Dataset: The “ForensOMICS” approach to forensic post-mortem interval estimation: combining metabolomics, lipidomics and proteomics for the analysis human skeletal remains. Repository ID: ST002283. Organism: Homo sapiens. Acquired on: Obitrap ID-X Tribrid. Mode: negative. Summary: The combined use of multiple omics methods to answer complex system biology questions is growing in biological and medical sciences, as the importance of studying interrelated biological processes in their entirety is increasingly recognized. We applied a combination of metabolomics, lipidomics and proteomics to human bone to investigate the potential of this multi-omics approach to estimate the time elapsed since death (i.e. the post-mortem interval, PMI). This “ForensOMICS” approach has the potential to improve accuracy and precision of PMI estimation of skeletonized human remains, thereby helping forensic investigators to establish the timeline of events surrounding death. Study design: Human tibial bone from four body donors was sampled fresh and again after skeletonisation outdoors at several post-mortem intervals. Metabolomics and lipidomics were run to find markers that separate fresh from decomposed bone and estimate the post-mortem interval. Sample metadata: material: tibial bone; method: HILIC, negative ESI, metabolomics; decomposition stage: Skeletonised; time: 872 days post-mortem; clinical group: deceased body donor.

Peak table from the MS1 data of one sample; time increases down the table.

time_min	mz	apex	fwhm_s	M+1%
1.58	355.110	4.6e4	4	-
1.59	364.966	1.2e5	5	-
1.59	381.115	6.6e4	4	-
1.59	427.120	6.2e4	4	-
1.59	373.110	5.8e4	4	-
1.59	426.963	5.3e4	2	-
1.59	355.099	5.1e4	4	-
1.59	849.919	5.0e4	3	-
1.59	429.135	4.6e4	4	-
1.59	1090.007	4.3e4	5	-
1.59	397.109	4.3e4	5	-
1.60	487.305	1.6e5	8	27
1.60	495.183	1.1e5	5	-
1.60	668.361	7.4e4	9	-
1.60	537.114	6.8e4	9	-
1.60	375.125	6.4e4	3	-
1.60	399.125	6.0e4	4	-
1.60	909.446	5.9e4	5	-
1.60	395.130	5.6e4	3	-
1.60	640.329	5.5e4	16	-
1.60	1124.525	5.3e4	6	-
1.60	837.411	5.2e4	8	-
1.60	580.162	5.0e4	7	-
1.60	874.610	4.3e4	6	-
1.61	595.274	8.0e4	10	-
1.61	490.098	6.7e4	8	-
1.61	562.137	4.9e4	6	-
1.61	1003.475	4.6e4	5	-
1.61	821.379	4.3e4	5	-
1.62	759.521	1.2e5	8	38
1.62	497.199	1.1e5	8	-
1.62	455.188	1.0e5	6	-
1.62	695.296	8.6e4	4	-
1.62	709.357	7.4e4	8	-
1.62	473.289	7.1e4	8	-
1.62	725.309	7.0e4	4	-
1.62	798.424	6.9e4	9	-
1.62	357.115	5.1e4	4	-
1.63	553.186	1.6e5	3	-
1.63	421.297	1.4e5	5	-
